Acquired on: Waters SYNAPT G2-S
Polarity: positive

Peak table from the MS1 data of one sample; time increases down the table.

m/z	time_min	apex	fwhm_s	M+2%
227.122	7.70	2.9e2	23	-
145.029	7.70	2.0e2	37	-
312.328	7.70	2.0e2	28	-
197.042	7.70	2.0e2	12	-
109.962	7.70	1.5e2	12	-
199.091	7.73	4.0e2	25	-
291.114	7.73	2.8e2	14	-
279.864	7.73	2.4e2	14	-
208.941	7.73	2.0e2	16	-
307.861	7.73	1.8e2	13	-
99.961	7.73	1.8e2	16	-
164.138	7.73	1.5e2	17	-
291.110	7.79	4.2e2	17	-
140.062	7.79	2.4e2	26	-
138.982	7.79	1.3e2	19	-
125.980	7.82	4.4e2	9	-
118.022	7.82	2.2e2	12	-
97.984	7.82	1.4e2	23	-
199.143	7.82	1.4e2	18	-
237.163	7.85	1.1e2	8	-
118.079	7.89	2.2e2	8	-
317.052	7.89	1.9e2	14	-
252.025	7.89	1.9e2	10	-
281.100	7.89	1.5e2	24	-
170.091	7.92	2.7e2	20	-
124.949	7.92	1.9e2	30	-
192.935	7.92	1.4e2	16	-
274.166	7.93	2.4e2	16	-
149.016	7.93	2.2e2	10	-
167.912	7.93	2.1e2	42	-
201.882	7.93	2.0e2	20	-
284.291	7.93	2.0e2	7	-
301.080	7.95	4.2e2	6	-
181.104	7.95	2.3e2	13	-
174.009	7.95	2.0e2	9	-
144.977	7.95	1.9e2	33	-
177.086	7.95	1.9e2	32	-
91.014	7.95	1.7e2	25	-
429.249	7.95	1.6e2	32	-
209.112	7.95	1.6e2	11	-
163.033	7.95	1.6e2	9	-
157.997	7.95	1.3e2	12	-
211.090	7.96	3.8e2	16	-
283.049	7.96	3.4e2	10	-
140.989	7.96	2.1e2	38	-
99.506	8.00	2.5e2	17	-
125.090	8.00	1.7e2	6	-
135.075	8.02	1.6e2	16	-
127.973	8.02	1.6e2	32	-
140.061	8.04	2.0e2	13	-
230.138	8.04	1.9e2	8	-
219.053	8.06	4.0e2	9	-
145.029	8.06	3.0e2	10	-
124.080	8.06	2.2e2	15	-
258.147	8.06	2.2e2	23	-
158.955	8.06	2.0e2	24	-
172.972	8.06	2.0e2	8	-
104.064	8.09	4.7e2	13	-
273.108	8.09	3.7e2	8	-
269.133	8.09	2.7e2	18	-
235.044	8.09	2.3e2	29	-
157.078	8.11	4.8e2	7	-
118.021	8.13	2.7e2	17	-
241.067	8.13	2.6e2	8	-
230.145	8.13	1.8e2	9	-
97.954	8.13	1.4e2	21	-
138.039	8.15	3.6e2	8	-
144.073	8.15	2.8e2	8	-
208.940	8.15	2.8e2	17	-
345.192	8.15	2.7e2	17	-
149.017	8.15	2.3e2	25	-
181.104	8.15	1.5e2	10	-
89.933	8.17	4.2e2	8	-
99.505	8.17	2.2e2	11	-
236.937	8.17	2.2e2	20	-
268.906	8.17	2.1e2	20	-
216.125	8.17	1.9e2	14	-
302.078	8.17	1.8e2	13	-
140.063	8.17	1.2e2	14	-
277.142	8.17	1.2e2	14	-
194.111	8.22	2.7e2	8	-
117.085	8.22	2.5e2	10	-
281.101	8.22	2.2e2	25	-
215.035	8.22	1.8e2	10	-
109.963	8.22	1.8e2	16	-
221.112	8.22	1.5e2	11	-
181.928	8.24	4.1e2	37	-
178.127	8.24	3.3e2	7	-
191.935	8.24	3.3e2	37	-
393.184	8.24	3.1e2	8	-
284.295	8.24	2.0e2	13	-
258.134	8.24	1.9e2	9	-
230.141	8.26	2.8e2	27	-
127.973	8.26	2.7e2	29	-
155.066	8.26	2.4e2	29	-
111.961	8.26	1.9e2	10	-
155.063	8.29	3.8e2	17	-
345.187	8.29	2.7e2	9	-
159.110	8.29	2.1e2	13	-
180.075	8.31	3.0e2	6	-
119.078	8.31	2.2e2	15	-
279.155	8.31	2.0e2	17	-
214.136	8.31	1.5e2	16	-
144.986	8.31	1.3e2	12	-
174.123	8.31	1.0e2	7	-
252.022	8.33	4.6e2	7	-
269.098	8.33	3.8e2	9	-
261.129	8.33	2.6e2	37	-
201.883	8.33	2.2e2	33	-
131.944	8.33	2.0e2	15	-
279.864	8.33	2.0e2	17	-
133.094	8.33	1.6e2	20	-
117.927	8.33	1.5e2	22	-
94.958	8.34	3.5e2	11	-
197.126	8.34	2.4e2	11	-
235.047	8.36	2.7e2	7	-
145.030	8.36	1.7e2	7	-
133.058	8.37	3.9e2	13	-
142.960	8.37	3.7e2	11	-
283.116	8.37	1.5e2	9	-
89.064	8.37	1.4e2	6	-
191.065	8.37	1.2e2	10	-
99.505	8.42	3.3e2	38	-
135.074	8.42	2.8e2	29	-
230.888	8.42	2.2e2	38	-
156.884	8.42	1.7e2	16	-
223.127	8.42	1.4e2	12	-
214.917	8.44	1.9e2	9	-
211.060	8.47	4.8e2	8	-
258.052	8.47	3.9e2	6	-
163.070	8.47	3.5e2	15	-
109.095	8.47	3.4e2	13	-
284.236	8.47	2.9e2	20	-
219.049	8.47	2.4e2	28	-
159.112	8.47	1.5e2	10	-
192.944	8.50	3.2e2	9	-
195.096	8.50	2.8e2	8	-
249.108	8.50	2.6e2	11	-
243.152	8.50	2.4e2	8	-
197.123	8.50	2.2e2	20	-
429.245	8.50	1.8e2	13	-
144.975	8.53	2.8e2	29	-
255.153	8.53	2.2e2	12	-
124.949	8.53	2.0e2	27	-
167.101	8.53	1.5e2	16	-
233.110	8.55	1.8e2	20	-
199.145	8.55	1.6e2	23	-
158.092	8.55	1.6e2	7	-
161.006	8.57	3.4e2	12	-
284.294	8.57	3.3e2	34	-
296.016	8.57	2.9e2	9	-
253.139	8.57	1.8e2	10	-
209.112	8.57	1.7e2	22	-
149.091	8.57	1.4e2	11	-
287.182	8.59	3.7e2	7	-
236.981	8.59	3.5e2	5	-
255.121	8.59	2.9e2	22	-
265.139	8.59	2.5e2	14	-
111.961	8.59	2.2e2	28	-
91.047	8.59	2.1e2	67	-
140.955	8.59	2.0e2	8	-
239.123	8.59	1.9e2	21	-
268.906	8.59	1.8e2	16	-
301.073	8.64	4.0e2	5	-
241.882	8.64	2.5e2	21	-
293.171	8.64	1.9e2	17	-
145.030	8.64	1.8e2	9	-
114.085	8.64	1.6e2	21	-
159.054	8.64	1.1e2	10	-
140.063	8.66	2.6e2	19	-
97.984	8.66	2.2e2	27	-
214.914	8.68	3.7e2	27	-
137.957	8.68	3.6e2	21	-
124.080	8.68	2.4e2	18	-
269.055	8.68	2.1e2	26	-
158.956	8.68	2.0e2	33	-
366.142	8.68	1.7e2	12	-
263.087	8.68	1.5e2	8	-
169.081	8.68	1.5e2	16	-
118.020	8.70	2.4e2	25	-
237.143	8.70	2.2e2	24	-
214.135	8.70	1.9e2	12	-
251.016	8.72	3.4e2	36	-
138.040	8.72	3.3e2	13	-
172.128	8.72	2.4e2	18	-
209.924	8.72	2.4e2	44	-
92.959	8.72	1.8e2	38	-
131.944	8.72	1.8e2	22	-
228.229	8.72	1.7e2	17	-
302.081	8.72	1.6e2	15	-
87.997	8.72	1.4e2	9	-
216.126	8.72	1.4e2	13	-
367.271	8.74	3.9e2	14	-
127.973	8.74	3.2e2	21	-
281.101	8.74	3.2e2	14	-
151.916	8.74	2.3e2	58	-
161.054	8.74	2.3e2	43	-
124.958	8.74	2.2e2	23	-
272.878	8.74	1.2e2	11	-
159.110	8.74	1.1e2	11	-
